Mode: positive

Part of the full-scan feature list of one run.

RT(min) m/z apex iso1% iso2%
0.57 141.964 1.3e2 - -
0.70 411.929 1.3e2 - -
0.71 640.891 1.0e3 - -
0.71 223.992 8.4e2 - -
0.71 638.892 8.0e2 - -
0.71 639.894 7.4e2 - -
0.71 641.888 6.8e2 - -
0.71 642.884 5.5e2 53 31
0.71 382.934 4.7e2 - -
0.71 111.011 4.5e2 - -
0.71 112.008 4.4e2 - -
0.71 669.847 3.8e2 - -
0.71 384.931 3.3e2 - -
0.71 225.994 3.3e2 - -
0.71 224.996 3.0e2 - -
0.71 413.888 3.0e2 - -
0.71 670.854 3.0e2 - -
0.71 383.937 2.7e2 - -
0.71 184.966 2.7e2 - -
0.71 128.023 2.4e2 - -
0.71 114.990 2.4e2 - -
0.71 202.977 2.2e2 - -
0.71 201.981 2.0e2 - -
0.71 524.911 2.0e2 - -
0.71 151.039 1.9e2 - -
0.71 412.928 1.6e2 - -
0.71 525.911 1.5e2 - -
0.71 444.834 1.4e2 - -
0.71 755.862 1.3e2 - -
0.71 450.905 1.3e2 - -
0.71 498.919 1.2e2 - -
0.72 671.844 4.5e2 59 39
0.72 213.921 3.0e2 - -
0.72 183.968 2.7e2 - -
0.72 268.952 2.7e2 - -
0.72 254.950 2.5e2 - -
0.72 140.966 2.4e2 - -
0.72 410.929 1.9e2 - -
0.72 526.907 1.8e2 - -
0.72 385.923 1.6e2 - -
0.72 299.910 1.4e2 - -
0.72 610.889 1.3e2 - -
0.72 129.036 1.3e2 - -
0.72 415.883 1.3e2 - -
0.72 269.953 1.2e2 - -
0.73 414.892 1.6e2 - -
0.76 322.870 6.6e2 - -
0.76 236.911 3.4e2 - -
0.77 426.829 2.1e2 - -
0.78 274.878 9.6e2 - -
0.78 442.798 3.4e2 - -
0.78 190.918 3.2e2 - -
0.78 458.777 3.2e2 - -
0.78 358.840 2.0e2 - -
0.78 528.761 1.7e2 - -
0.79 124.927 2.5e2 - -
0.79 616.681 2.4e2 - -
0.79 290.849 3.3e3 - -
0.79 206.886 2.0e3 - -
0.79 122.925 1.5e3 - -
0.79 292.852 1.1e3 - -
0.79 208.890 5.5e2 - -
0.83 185.037 9.9e2 - -
0.83 105.114 1.3e2 - -
0.85 174.898 1.9e2 - -
0.85 148.060 8.3e2 - -
0.85 130.049 7.2e2 - -
0.85 104.070 3.9e2 - -
0.85 102.056 2.0e2 - -
0.86 147.078 6.7e2 - -
0.86 215.024 3.3e2 - -
0.87 219.031 3.3e2 - -
0.88 203.057 2.3e2 - -
0.90 138.053 6.4e2 - -
0.91 116.068 6.1e2 - -
0.91 247.048 3.8e2 - -
0.92 543.136 1.1e3 22 -
0.92 276.122 8.2e2 - -
0.93 127.041 3.1e2 - -
0.93 503.211 3.0e2 - -
0.93 161.096 2.6e2 - -
0.93 489.192 1.9e2 - -
0.93 123.057 1.9e2 - -
0.94 348.076 9.6e2 22 -
0.94 366.115 2.2e2 - -
0.94 1407.427 1.6e2 - -
0.94 783.225 1.4e2 - -
0.95 381.064 4.4e3 - -
0.95 365.106 1.4e3 - -
0.95 382.086 1.1e3 - -
0.95 383.083 8.5e2 - -
0.95 723.204 7.1e2 29 12
0.95 707.225 3.3e2 - -
0.96 460.208 4.4e2 - -
0.96 118.087 3.6e2 - -
0.97 277.036 3.4e2 - -
0.99 242.994 4.8e2 - -
1.23 276.124 1.8e2 - -
1.33 349.078 2.2e2 - -
1.34 277.039 2.1e2 - -
1.41 133.036 1.3e2 - -
1.42 150.063 2.0e2 - -
1.48 242.996 2.3e2 - -
1.49 169.016 2.0e2 - -
1.50 438.981 1.8e2 - -
1.51 129.020 3.4e2 - -
1.51 393.987 3.2e2 21 -
1.51 139.005 2.9e2 - -
1.51 438.988 2.3e2 - -
1.51 215.023 1.3e2 - -
1.52 337.095 3.7e2 29 -
1.73 123.046 3.1e2 10 -
1.80 643.176 5.4e2 - -
1.81 322.090 4.9e2 29 -
1.81 330.068 4.1e2 12 -
1.82 332.139 6.0e2 22 -
1.83 332.135 5.0e2 - -
1.86 182.083 8.1e2 - -
1.86 101.025 1.4e2 - -
1.87 613.165 6.4e2 25 -
1.87 165.057 5.1e2 - -
1.87 136.078 3.0e2 - -
1.87 484.118 1.3e2 - -
1.88 307.084 4.6e2 31 -
1.88 101.022 1.5e2 - -
1.89 346.061 3.2e2 - -
1.95 348.075 5.8e2 - -
1.97 269.113 6.1e2 19 -
2.03 132.099 6.9e2 - -
2.04 152.061 3.2e2 - -
2.11 346.115 2.3e2 - -
2.11 334.163 1.5e2 - -
2.15 229.157 1.9e2 - -
2.49 286.181 1.3e2 - -
2.54 120.075 9.7e2 - -
2.54 167.093 2.4e2 - -
2.54 121.087 1.9e2 5 -
2.63 384.117 1.9e2 - -
2.70 220.119 9.2e2 - -
2.70 308.100 2.3e2 - -
2.71 219.138 2.9e2 - -
2.77 308.096 1.6e2 - -
2.83 203.143 2.0e2 - -
2.83 233.154 1.5e2 - -
2.92 474.177 1.1e3 27 -
2.93 319.140 1.8e2 - -
3.04 501.127 6.2e2 - -
3.08 235.149 3.9e2 - -
3.12 448.196 1.4e3 29 -
3.18 189.078 2.9e2 - -
3.21 307.175 2.7e2 - -
3.25 562.259 1.3e2 - -
3.28 359.234 1.7e2 - -
3.34 757.230 2.0e2 - -
3.46 787.243 1.4e2 - -
3.50 611.167 4.0e2 25 -
3.55 347.137 2.1e2 - -
3.59 563.149 3.0e2 - -
3.59 582.158 3.7e3 23 -
3.59 1161.311 8.1e2 - -
3.59 580.151 3.4e2 - -
3.59 1742.366 2.6e2 - -
3.62 436.180 3.9e2 - -
3.63 438.189 3.0e2 - -
3.64 177.058 1.2e2 - -
3.64 727.223 1.5e2 - -
3.66 449.115 3.1e2 - -
3.66 467.127 2.3e2 - -
3.77 595.171 7.4e2 30 -
3.80 582.159 4.0e3 24 5
3.80 580.149 4.0e2 - -
3.80 564.150 1.4e2 - -
3.80 1215.232 1.3e2 - -
3.82 406.169 3.0e2 - -
3.82 727.221 2.6e2 - -
3.84 408.185 2.6e2 24 -
3.85 1161.317 7.2e2 57 -
3.85 563.144 4.5e2 - -
3.85 613.148 2.5e2 - -
3.85 564.155 1.4e2 - -
3.86 579.145 2.6e2 - -
3.86 1726.386 1.5e2 - -
3.87 1146.320 2.3e2 43 -
3.88 566.162 3.9e3 24 -
3.88 547.145 5.2e2 24 -
3.88 1129.321 3.4e2 - -
3.92 612.170 5.3e3 24 5
3.92 449.111 5.8e2 - -
3.92 1221.331 4.0e2 62 -
3.92 209.158 1.4e2 - -
3.92 610.158 4.0e2 - -
3.92 643.156 2.1e2 - -
3.92 664.087 1.9e2 - -
3.92 1275.246 1.5e2 - -
3.96 757.234 3.8e2 - -
3.96 291.180 1.5e2 - -
3.97 727.216 1.4e2 - -
3.99 595.171 1.6e3 - -
4.02 652.817 3.0e2 68 -
4.02 337.063 2.4e2 - -
4.02 209.159 1.6e2 - -
4.03 245.191 3.6e2 - -
4.05 547.147 4.0e2 31 -
4.06 566.162 3.6e3 22 -
4.06 957.152 1.3e2 - -
4.06 956.148 1.2e2 - -
4.08 340.075 1.4e3 - -
4.08 727.219 3.7e2 - -
4.08 730.060 3.5e2 - -
4.08 1069.132 2.1e2 - -
4.08 438.004 1.3e2 - -
4.09 611.170 4.1e2 - -
4.11 450.113 1.8e3 - -
4.11 448.108 3.0e2 - -
4.11 431.103 2.5e2 - -
4.14 773.194 1.4e2 - -
4.15 566.162 5.0e3 22 -
4.15 547.149 7.7e2 27 -
4.15 1129.324 4.4e2 58 -
4.15 1693.402 3.8e2 82 -
4.15 1182.237 1.6e2 92 -
4.15 587.140 1.3e2 - -
4.21 757.239 1.4e2 - -
4.22 236.185 6.1e2 - -
4.23 611.173 1.4e2 - -
4.28 596.172 7.0e3 21 5
4.28 433.117 1.2e3 24 6
4.28 1211.321 1.3e2 64 -
4.29 1242.258 2.4e2 86 47
4.30 648.088 2.3e2 - -
4.30 649.093 1.8e2 - -
4.30 636.248 1.2e2 - -
4.30 617.158 1.8e2 - -
4.31 480.225 1.7e3 28 -
4.36 741.215 2.1e2 - -
4.38 758.211 4.9e3 25 -
4.38 565.163 7.9e2 - -
4.38 756.207 1.7e2 - -
4.39 566.173 2.1e2 - -
4.40 482.244 1.1e3 24 -
4.41 626.186 6.9e3 20 -
4.41 787.224 6.2e3 34 10
4.41 463.129 5.4e2 - -
4.41 1411.370 1.6e2 - -
4.42 647.163 1.7e2 - -
4.42 678.096 1.7e2 - -
4.42 1302.273 1.5e2 100 51
4.43 679.106 1.3e2 - -
4.44 480.227 1.5e3 27 -
4.49 771.230 2.1e2 - -
4.52 279.176 1.9e2 - -
4.52 801.244 1.3e2 - -
4.52 683.157 1.5e3 - -
4.52 653.151 2.4e2 - -
4.52 685.170 1.6e2 - -
4.53 596.181 2.8e2 28 -
4.54 433.115 2.0e3 28 -
4.54 579.179 1.5e2 - -
4.57 757.216 4.6e2 38 -
4.58 787.221 3.0e2 - -
4.61 581.159 5.4e2 - -
4.62 347.175 3.3e2 - -
4.63 339.074 8.6e2 - -
4.64 669.178 4.3e2 - -
4.65 503.194 1.6e3 26 -
4.65 311.135 4.8e2 - -
4.65 538.233 3.7e2 - -
4.65 593.155 3.4e2 - -
4.65 520.202 1.6e2 - -
4.66 757.211 1.1e3 40 10
4.66 323.136 3.3e2 - -
4.66 543.191 1.5e2 - -
4.66 358.150 1.3e2 - -
4.68 147.046 4.2e2 - -
4.68 577.161 1.4e2 - -
4.71 463.123 2.9e3 27 -
4.72 897.213 1.7e2 - -
4.73 449.102 3.6e3 - -
4.73 450.115 1.0e3 25 -
4.73 287.062 1.9e2 - -
4.73 448.105 1.8e2 - -
4.74 339.080 3.6e2 - -
4.76 479.123 1.2e3 25 -
4.77 321.065 4.9e2 - -
4.78 577.165 1.9e2 - -
4.83 147.048 1.8e2 - -
4.83 624.290 1.3e2 - -
4.85 802.240 4.3e3 26 -
4.85 742.217 4.9e3 25 6
4.86 331.086 9.1e2 18 -
4.86 493.139 7.7e2 - -
4.86 774.242 4.3e2 - -
4.86 1511.385 1.2e2 - -
4.87 772.224 8.3e3 22 -
4.87 1541.403 1.7e2 85 -
4.87 824.145 1.3e2 - -
4.89 793.208 1.5e2 - -
4.91 655.197 6.9e2 32 -
4.91 347.082 2.4e2 - -
4.91 509.136 1.3e2 - -
4.92 301.078 1.3e2 - -
4.95 515.165 1.7e2 - -
4.96 579.177 6.9e2 30 18
4.99 671.199 2.9e2 - -
5.01 569.326 3.7e2 67 -
5.01 594.271 1.9e2 - -
5.01 594.280 2.0e2 - -
5.03 639.198 4.5e3 31 9
5.03 209.160 1.6e2 - -
5.06 609.189 1.5e3 30 -
5.06 655.195 1.2e2 - -
5.09 577.162 1.6e3 28 6
5.11 447.193 2.8e2 - -
5.12 625.186 7.9e2 32 -
5.12 741.215 2.5e3 35 11
5.14 595.177 4.3e2 30 -
5.15 801.239 3.6e2 - -
5.17 771.226 1.7e3 38 13
5.20 433.118 9.9e2 22 -
5.23 353.091 9.3e2 19 -
5.25 859.205 3.0e2 - -
5.29 495.146 6.6e2 25 -
5.29 492.134 2.4e2 - -
5.29 493.108 6.7e3 - -
5.29 985.284 4.3e3 44 15
5.29 494.133 2.9e3 - -
5.29 214.187 3.4e2 - -
5.31 955.267 6.0e2 - -
5.32 757.212 1.3e2 42 -
5.33 463.122 2.9e3 - -
5.33 464.133 7.9e2 22 -
5.34 507.119 2.5e2 - -
5.40 520.241 1.4e2 - -
5.47 659.208 2.1e2 35 -
5.51 831.250 5.7e2 45 -
5.51 745.216 1.4e2 - -
5.52 493.138 8.9e2 28 -
5.52 515.146 1.4e2 - -
5.54 719.231 4.8e2 38 -
5.54 771.225 2.5e2 - -
5.55 689.218 1.6e3 37 10
5.55 690.218 5.5e2 28 -
5.56 715.203 1.4e2 - -
5.59 433.246 1.5e2 - -
5.64 659.206 3.6e2 - -
5.65 719.226 2.5e2 47 15
5.67 801.244 4.8e2 44 24
5.69 801.236 5.2e2 41 -
5.70 567.179 1.8e2 - -
5.72 741.216 1.7e2 45 -
5.72 689.217 1.8e3 35 9
5.72 741.225 1.3e2 - -
5.76 772.225 1.5e2 - -
5.78 213.154 2.2e2 - -
5.82 411.043 6.8e2 21 10
5.82 331.087 1.4e2 20 -
6.06 699.200 2.5e2 - -
6.08 659.213 1.3e2 - -
6.14 689.219 2.5e2 45 -
6.30 287.062 1.7e2 - -
6.34 399.206 2.2e2 19 -
6.34 430.134 1.4e2 - -
6.38 801.240 1.8e2 - -
6.43 761.241 9.8e2 39 -
6.43 796.276 3.4e2 43 -
6.43 801.236 2.6e2 43 -
6.44 557.172 4.6e2 32 -
6.44 797.290 1.7e2 - -
7.02 158.967 1.6e2 - -
7.10 331.083 1.3e3 - -
7.10 332.091 3.0e2 - -
7.15 527.162 5.7e2 27 -
7.17 352.222 2.0e2 19 -
7.17 301.077 1.7e2 - -
7.18 710.376 6.3e2 60 24
7.18 364.142 2.6e2 - -
7.20 351.216 9.0e2 - -
7.20 710.382 5.8e2 65 26
7.20 383.159 1.2e2 - -
7.20 275.201 9.7e2 - -
7.20 293.215 6.2e2 23 -
7.20 195.143 3.0e2 17 -
7.20 276.209 2.4e2 - -
7.20 352.228 2.3e2 - -
7.20 713.390 2.1e2 - -
7.34 527.162 3.7e2 - -
7.57 612.305 1.3e2 58 -
7.61 149.134 1.3e2 - -
7.63 197.160 1.4e2 - -
7.64 714.408 4.7e2 - -
7.64 277.222 3.4e2 24 -
7.64 717.422 2.0e2 - -
7.64 353.233 8.9e2 22 -
7.64 295.231 5.8e2 23 -
7.64 715.414 4.0e2 29 -
7.64 195.141 3.2e2 - -
7.65 598.324 4.5e2 - -
7.65 599.329 2.8e2 - -
7.71 237.152 1.3e2 - -
7.72 271.092 1.7e2 - -
